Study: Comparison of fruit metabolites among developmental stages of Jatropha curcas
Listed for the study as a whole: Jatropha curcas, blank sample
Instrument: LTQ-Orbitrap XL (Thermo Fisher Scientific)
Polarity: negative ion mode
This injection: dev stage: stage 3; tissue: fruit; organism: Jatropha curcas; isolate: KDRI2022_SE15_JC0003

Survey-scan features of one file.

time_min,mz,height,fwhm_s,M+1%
11.64,333.057,1.3e5,12,-
11.64,487.130,1.2e5,7,-
11.64,523.107,1.2e5,7,-
11.64,467.024,9.6e4,9,-
11.64,333.093,8.8e4,9,-
11.67,205.035,2.9e5,9,-
11.67,391.098,9.5e4,11,-
11.67,145.050,7.1e4,16,-
11.70,361.088,3.1e5,11,-
11.73,765.229,1.4e5,9,31
11.73,323.098,1.3e5,11,-
11.76,265.092,7.2e4,9,-
11.79,737.233,2.7e5,7,-
11.79,833.356,1.2e5,143,-
11.82,225.056,1.6e5,9,-
11.84,297.082,5.9e5,12,13
11.84,336.988,2.2e5,14,-
11.84,947.344,2.1e5,11,36
11.84,235.045,1.0e5,9,-
11.84,199.063,7.3e4,16,-
11.87,225.065,3.2e5,16,-
11.87,731.414,1.5e5,11,34
11.87,449.092,1.0e5,11,-
11.87,338.985,9.2e4,16,-
11.90,142.051,3.6e5,12,-
11.90,186.040,1.5e5,14,-
11.93,325.113,1.6e5,11,-
11.93,535.149,8.4e4,12,-
11.93,429.124,7.7e4,16,-
11.99,242.051,1.8e5,30,-
12.02,221.030,1.5e5,19,-
12.02,260.023,1.1e5,9,-
12.05,346.055,3.0e5,9,-
12.05,1321.646,1.3e5,162,-
12.08,513.144,3.5e5,27,21
12.08,180.066,1.8e5,9,-
12.08,179.052,8.6e4,12,-
12.11,113.024,7.1e5,54,-
12.11,1146.687,4.1e5,164,-
12.11,897.270,1.9e5,11,43
12.14,1319.647,1.6e5,162,-
12.17,506.150,2.0e5,12,21
12.20,174.077,5.8e5,12,-
12.20,685.181,3.6e5,28,33
12.20,332.070,3.4e5,9,-
12.20,523.185,9.5e4,12,-
12.20,681.178,7.2e4,19,-
12.20,779.244,6.8e4,21,-
12.23,204.087,9.1e4,14,-
12.26,199.060,7.8e4,34,-
12.29,510.154,4.1e5,12,24
12.29,133.050,3.9e5,11,-
12.29,341.108,1.3e5,11,-
12.29,383.011,1.1e5,14,-
12.29,197.022,6.6e4,30,-
12.32,381.014,1.7e5,21,-
12.32,865.295,1.2e5,167,-
12.32,241.038,6.8e4,18,-
12.35,334.972,4.2e5,14,11
12.35,295.066,3.3e5,12,-
12.35,647.202,3.1e5,17,31
12.35,161.009,2.4e5,12,-
12.35,323.098,1.6e5,16,-
12.35,945.329,1.3e5,9,51
12.35,231.014,1.2e5,9,-
12.35,729.398,7.8e4,11,-
12.38,382.099,3.5e5,7,-
12.38,179.052,7.5e4,27,-
12.41,486.058,3.4e5,7,-
12.41,302.065,2.9e5,7,-
12.41,488.054,2.2e5,7,-
12.41,134.047,1.9e5,7,-
12.41,304.062,1.2e5,7,-
12.41,329.084,1.1e5,9,-
12.41,242.066,1.1e5,18,-
12.43,297.118,3.1e5,9,-
12.43,147.066,1.8e5,9,-
12.43,339.129,1.6e5,9,-
12.43,231.098,9.3e4,9,-
12.46,515.066,2.1e5,19,26
12.46,598.162,1.8e5,9,-
12.46,205.035,1.7e5,14,-
12.46,661.181,9.6e4,7,-
12.46,309.118,9.5e4,12,-
12.46,447.077,9.1e4,7,-
12.49,445.059,9.3e4,10,-
12.49,415.028,8.7e4,7,-
12.52,151.003,2.2e5,7,-
12.52,945.462,1.7e5,10,53
12.52,537.109,1.2e5,8,-
12.52,399.054,1.1e5,8,-
12.52,671.202,1.1e5,7,-
12.55,1161.393,2.3e5,14,-
12.55,847.141,1.0e5,13,-
12.55,641.193,9.7e4,11,-
12.55,429.043,6.8e4,10,-
12.57,699.117,5.9e5,22,32
12.57,1012.249,4.2e5,24,-
12.57,334.074,2.0e5,24,-
12.57,726.136,1.6e5,22,37
12.57,701.096,1.2e5,15,-
12.57,422.065,1.1e5,28,-
12.57,685.122,1.1e5,13,-
12.57,1277.534,8.8e4,21,61
12.57,1044.199,8.0e4,16,-
12.57,141.019,7.6e4,28,-
12.57,1014.255,7.3e4,22,-
12.57,466.091,7.2e4,24,-
12.57,687.098,7.2e4,22,-
12.60,271.046,2.2e5,26,-
12.60,331.051,1.6e5,19,-
12.60,1335.804,1.2e5,16,130
12.60,825.192,8.2e4,16,-
12.63,331.053,2.9e5,19,-
12.63,663.240,9.2e4,16,-
12.63,1376.774,7.8e4,11,-
12.63,663.260,7.3e4,14,-
12.65,664.161,2.0e5,18,-
12.65,883.109,1.0e5,14,-
12.65,663.048,9.2e4,16,-
12.68,663.115,4.2e5,19,-
12.68,614.158,3.0e5,10,23
12.68,1278.305,8.4e4,10,-
12.68,576.979,6.9e4,14,-
12.71,151.004,3.7e5,21,-
12.71,946.231,2.4e5,11,56
12.71,663.205,1.6e5,18,34
12.71,663.087,1.5e5,18,30
12.71,1468.832,1.4e5,6,99
12.71,211.025,1.3e5,26,-
12.71,663.072,1.2e5,16,-
12.71,1302.795,1.1e5,8,137
12.71,663.033,8.6e4,16,-
12.71,663.008,6.6e4,10,-
12.73,331.077,3.4e5,21,-
12.73,1161.250,2.3e5,14,103
12.73,331.082,1.7e5,22,-
12.73,331.038,1.1e5,11,-
12.73,331.093,1.1e5,18,-
12.73,331.098,9.4e4,18,-
12.76,331.055,4.5e5,13,-
12.76,663.108,4.0e5,14,-
12.76,331.079,2.3e5,19,-
12.76,663.234,1.1e5,8,-
12.76,663.064,1.1e5,18,-
12.76,663.014,1.1e5,11,-
12.76,663.040,9.8e4,13,-
12.76,663.271,9.0e4,8,-
12.76,331.022,7.9e4,18,-
12.76,331.101,7.6e4,22,-
12.76,331.112,7.3e4,11,-
12.76,331.035,6.6e4,13,-
12.79,663.170,3.2e5,18,33
12.79,663.094,1.6e5,18,-
12.79,661.125,1.5e5,21,-
12.79,753.136,1.2e5,22,-
12.79,331.091,1.1e5,21,-
12.79,1344.322,1.1e5,19,77
12.79,1346.773,1.0e5,14,-
12.79,331.031,6.6e4,18,-
12.81,421.062,6.6e5,28,-
12.81,636.134,2.5e5,8,-
12.81,1013.252,2.4e5,24,-
12.81,701.113,1.9e5,21,-
12.81,429.034,1.9e5,29,-
12.81,698.186,9.2e4,11,-
12.81,523.093,7.8e4,24,-
12.81,885.105,7.0e4,22,-
12.84,474.081,4.1e5,8,16
12.84,465.088,3.2e5,26,-
12.84,555.029,1.9e5,10,26
12.84,597.166,1.7e5,8,-
12.84,1162.396,1.6e5,8,-
12.84,945.461,1.6e5,11,-
12.84,331.084,1.2e5,26,-
12.84,701.097,1.1e5,8,-
12.84,399.054,7.8e4,10,-
12.84,430.991,7.2e4,10,-
12.87,330.083,2.1e5,7,-
12.87,537.108,1.6e5,13,-
12.87,445.059,1.2e5,12,-
12.87,415.027,8.0e4,8,-
12.89,265.092,1.9e5,8,-
12.89,505.082,1.8e5,13,-
12.92,225.057,1.2e5,30,-
12.92,173.009,1.1e5,10,-
12.95,205.035,1.9e5,13,-
12.95,297.118,1.8e5,8,-
12.95,129.019,9.9e4,15,-
12.95,225.054,8.0e4,13,-
12.98,179.052,6.7e4,9,-
13.01,573.075,1.5e5,12,-
13.01,186.077,9.6e4,9,-
13.01,199.060,7.9e4,25,-
13.03,487.072,1.0e5,17,-
13.03,265.970,8.5e4,83,-
13.03,1322.648,8.3e4,78,-
13.06,217.029,1.3e5,71,-
13.06,225.067,1.2e5,19,-
13.06,369.130,7.1e4,12,-
13.06,140.986,6.9e4,73,-
13.12,493.118,3.7e5,12,22
13.12,309.118,2.3e5,12,-
13.12,128.959,7.0e4,76,-
13.15,295.103,7.3e5,9,10
13.15,627.176,1.5e5,9,-
13.15,539.124,1.0e5,9,-
13.15,329.087,7.6e4,10,-
13.15,957.291,7.3e4,22,-
13.18,536.111,6.6e5,10,-
13.18,147.066,8.7e4,10,-
13.18,323.098,8.5e4,7,-
13.18,444.921,7.9e4,71,-
13.21,271.045,7.4e5,10,11
13.21,377.072,6.6e5,10,11
13.21,350.087,4.1e5,12,16
13.21,175.025,2.3e5,12,-
13.21,628.216,2.3e5,8,-
13.21,315.084,1.3e5,8,-
13.21,682.161,1.1e5,12,-
13.21,386.075,7.9e4,71,-
13.21,342.103,7.7e4,7,-
13.21,501.073,6.7e4,8,-
13.24,507.098,1.9e5,10,-
13.24,499.076,1.6e5,8,-
13.24,331.075,7.5e4,14,-
13.24,430.991,6.9e4,8,-
13.26,699.117,8.3e4,8,-
13.29,577.060,1.3e5,10,-
13.29,441.931,9.6e4,80,-
13.29,331.059,9.4e4,14,-
13.29,413.018,6.8e4,14,-
13.32,868.111,1.5e5,10,-
13.32,660.651,1.2e5,16,-
13.32,350.109,6.7e4,52,-
13.35,335.018,2.0e5,14,-
13.38,330.082,4.8e5,7,16
13.38,536.037,2.1e5,16,23
13.38,633.185,9.9e4,9,-
13.38,643.150,7.7e4,9,-
13.41,528.935,9.6e4,16,-
13.44,245.488,6.5e5,17,24
13.44,493.118,5.2e5,9,23
13.44,245.984,5.2e5,16,-
13.44,660.149,2.5e5,14,30
13.44,412.026,1.8e5,16,-
13.44,512.961,1.5e5,17,-
13.44,1050.290,7.0e4,78,-
13.44,552.183,6.8e4,12,-
13.47,225.065,4.4e5,9,-
13.47,401.021,4.1e5,76,-
13.47,539.124,2.5e5,9,26
13.47,225.057,2.3e5,11,-
13.47,395.110,2.2e5,80,-
13.47,179.058,2.0e5,19,-
13.47,205.071,1.6e5,9,-
13.47,225.067,1.4e5,25,-
13.47,795.831,9.8e4,14,-
13.47,842.227,7.3e4,9,-
13.49,698.213,3.7e5,75,-
13.49,833.356,1.2e5,33,49
13.49,381.014,1.1e5,76,-
13.49,1135.655,9.4e4,51,-
13.52,416.089,8.3e4,47,-
13.55,384.078,2.1e5,76,-
13.55,457.155,1.9e5,7,-
13.55,1319.647,1.5e5,80,-
13.55,322.122,1.4e5,75,18
13.58,399.024,6.8e5,75,15
13.58,529.168,2.3e5,76,-
13.58,331.103,1.0e5,9,-
13.58,439.934,8.9e4,66,-
13.58,279.108,8.4e4,7,-
13.61,221.962,2.6e5,85,-
13.61,165.040,1.2e5,96,-
13.61,204.033,9.4e4,11,-
13.61,242.066,7.6e4,14,-
13.64,368.098,1.8e5,11,-
13.64,865.295,1.0e5,83,-
13.70,537.144,1.5e5,9,-
13.73,504.045,8.6e4,5,-
13.73,293.087,8.4e4,9,-
13.76,330.082,4.0e5,9,11
13.76,518.245,1.1e5,9,-
13.76,633.185,8.6e4,7,-
13.76,199.061,7.7e4,50,-
13.76,331.059,7.5e4,14,-
13.79,551.035,7.0e5,10,24
13.79,271.045,6.9e5,10,13
13.79,367.043,6.8e5,12,14
13.79,394.062,4.9e5,14,14
13.79,377.072,4.0e5,14,17
13.79,241.035,1.6e5,14,-
13.79,1147.690,1.4e5,83,-
13.79,142.051,8.3e4,10,-
13.79,699.116,7.9e4,7,-
13.79,555.029,7.6e4,10,-
13.79,211.024,7.5e4,7,-
13.79,945.461,7.4e4,12,-
13.79,465.087,6.6e4,14,-
13.81,442.924,2.8e5,76,-
13.81,825.192,1.4e5,9,-
13.81,209.055,1.3e5,59,-
13.81,421.061,1.3e5,12,-
13.81,401.108,1.3e5,10,-
13.81,877.329,1.1e5,75,-
13.81,173.045,1.1e5,19,-
13.81,1450.794,9.7e4,23,-
13.81,429.034,9.3e4,9,-
13.81,445.193,8.3e4,7,-
13.81,402.025,7.2e4,49,-
13.84,539.124,4.0e5,9,19
13.84,842.227,1.9e5,9,46
13.84,529.095,1.4e5,7,-
13.84,713.087,1.0e5,9,-
13.84,411.097,8.1e4,49,-
13.84,371.097,7.7e4,10,-
13.87,347.098,3.2e5,9,-
13.87,225.057,1.7e5,26,-
13.90,383.011,7.8e4,81,-
13.93,438.930,4.2e5,76,-
13.93,660.396,2.3e5,76,-
13.93,1049.287,1.7e5,70,-
13.93,510.154,1.4e5,75,-
13.93,572.064,1.3e5,80,-
13.93,208.063,1.2e5,18,-
13.93,699.205,8.8e4,76,-
13.96,215.032,4.5e5,52,-
13.96,304.112,2.1e5,75,-
13.96,1320.650,1.4e5,47,98
13.96,431.213,1.4e5,7,-
13.96,403.018,8.8e4,73,-
13.96,963.499,8.6e4,76,-
13.99,1145.683,5.9e5,83,61
13.99,440.927,5.7e5,78,-
13.99,1448.787,2.4e5,73,83
13.99,479.139,2.3e5,7,-
13.99,699.217,7.8e4,78,-
14.02,242.051,1.6e5,19,-
14.02,1011.301,9.1e4,7,-
14.08,672.243,1.0e5,7,-
14.11,567.191,1.8e5,7,-
14.14,289.056,5.7e5,9,-
14.14,389.072,5.5e5,10,18
14.14,279.027,4.0e5,9,-
14.14,379.043,3.1e5,9,-
14.14,133.014,2.6e5,62,-
14.14,406.062,1.8e5,10,-
14.14,306.046,1.8e5,9,-
14.14,281.024,1.3e5,7,-
14.14,333.046,1.2e5,9,-
14.14,433.061,1.1e5,9,-
14.14,381.040,9.9e4,9,-
14.14,441.033,9.8e4,7,-
14.14,341.018,9.1e4,9,-
14.14,215.056,8.9e4,9,-
14.14,1343.736,8.2e4,9,102
14.14,405.103,7.4e4,9,-
14.14,411.054,7.3e4,8,-
14.14,525.063,7.3e4,7,-
14.16,463.019,7.4e5,10,17
14.16,563.035,6.4e5,10,21
14.16,1073.376,2.9e5,10,41
14.16,111.045,2.5e5,9,-
14.16,155.035,1.4e5,8,-
14.16,509.090,1.2e5,7,-
14.16,727.135,1.0e5,7,-
14.16,265.032,7.4e4,7,-
14.16,575.124,6.8e4,9,-
14.19,483.077,4.4e5,12,16
14.19,857.445,1.5e5,10,79
14.19,1173.392,1.2e5,12,58
14.22,577.102,7.6e4,8,-
14.25,347.098,1.3e5,8,-
14.25,259.009,1.1e5,12,-
14.25,392.977,9.1e4,15,-
14.28,481.097,3.6e5,18,24
14.28,169.010,2.8e5,10,-
14.28,169.020,2.0e5,8,-
14.28,237.001,1.3e5,10,-
14.28,169.007,1.1e5,8,-
14.28,169.024,9.9e4,8,-
14.28,501.087,9.5e4,7,-
14.28,266.981,8.9e4,10,-
14.28,401.108,8.3e4,7,-
14.28,169.007,8.3e4,10,-
14.28,169.005,6.7e4,8,-
14.28,169.002,6.6e4,7,-
14.30,204.991,4.7e5,13,9
14.30,999.339,4.2e5,10,43
14.30,362.993,2.4e5,10,-
14.30,347.021,2.1e5,8,-
14.30,783.408,1.7e5,10,45
14.30,124.016,1.5e5,10,-
14.30,337.020,1.3e5,8,-
14.30,166.998,1.3e5,10,-
14.30,391.946,1.1e5,8,-
14.30,536.133,9.3e4,10,-
14.30,382.999,7.6e4,7,-
14.33,232.009,1.9e5,15,-
